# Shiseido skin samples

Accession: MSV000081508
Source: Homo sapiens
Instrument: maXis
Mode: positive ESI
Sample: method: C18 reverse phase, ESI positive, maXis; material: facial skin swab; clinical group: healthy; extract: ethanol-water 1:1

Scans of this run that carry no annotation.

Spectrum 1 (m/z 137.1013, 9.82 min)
137.108=100
136.076=10
137.079=5
135.968=5

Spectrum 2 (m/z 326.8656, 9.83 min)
158.964=100
260.058=21
133.989=18
176.904=17
90.999=17
266.030=12
208.915=11
325.277=11
269.139=10
323.972=8

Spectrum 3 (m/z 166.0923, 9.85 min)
148.086=100
125.083=92
149.088=91
138.099=29
79.950=25
124.105=24
164.091=19

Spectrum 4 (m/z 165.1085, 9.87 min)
124.089=100
148.089=82
165.111=56
75.048=46
119.059=43
80.945=39
148.112=31

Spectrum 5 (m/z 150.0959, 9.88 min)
110.092=100
122.065=43

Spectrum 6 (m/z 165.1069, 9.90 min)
165.110=100
124.084=43
149.074=13
148.088=11
125.088=8

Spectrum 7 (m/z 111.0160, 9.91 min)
109.513=100

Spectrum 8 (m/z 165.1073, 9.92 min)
125.083=100
124.085=96
122.097=34
138.098=27

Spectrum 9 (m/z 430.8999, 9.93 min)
226.952=100
375.253=21
158.962=20
223.092=19
415.440=19
296.980=18
227.953=16
205.125=16
254.885=14
322.866=13

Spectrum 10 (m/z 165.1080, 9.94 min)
165.112=100
148.083=13
125.082=11
124.087=9
149.075=4
123.090=3

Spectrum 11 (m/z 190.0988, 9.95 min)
162.121=100
172.129=71
172.086=66
133.063=58
173.081=53
174.087=42
148.088=40
107.062=30
161.088=28

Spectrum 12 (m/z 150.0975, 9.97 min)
116.971=100
118.965=78
132.961=41
131.975=29
113.969=27
112.962=25
96.971=21
133.961=19
130.979=18
108.081=17

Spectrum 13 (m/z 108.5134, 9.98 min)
88.003=100
98.010=93
88.022=92
87.004=92
100.012=74
96.010=69
107.011=55
89.961=51
79.019=45
100.040=43

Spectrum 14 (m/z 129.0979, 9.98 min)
110.958=100
87.090=80
111.965=72
92.955=62
85.036=58
106.959=54

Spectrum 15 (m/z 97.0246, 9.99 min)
88.006=100
87.002=86
76.940=74
88.023=36

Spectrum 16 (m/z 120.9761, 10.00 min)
84.959=100
120.980=81
102.969=56

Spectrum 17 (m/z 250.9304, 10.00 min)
232.929=100
214.916=71
222.941=67
229.992=67
209.951=59
158.925=55
227.959=52
246.979=50
228.937=48
193.973=41

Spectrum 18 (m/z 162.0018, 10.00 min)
143.995=100
84.958=92
125.985=37
102.969=30
159.971=23
133.975=23
151.981=16
141.959=15
131.953=13
128.964=12
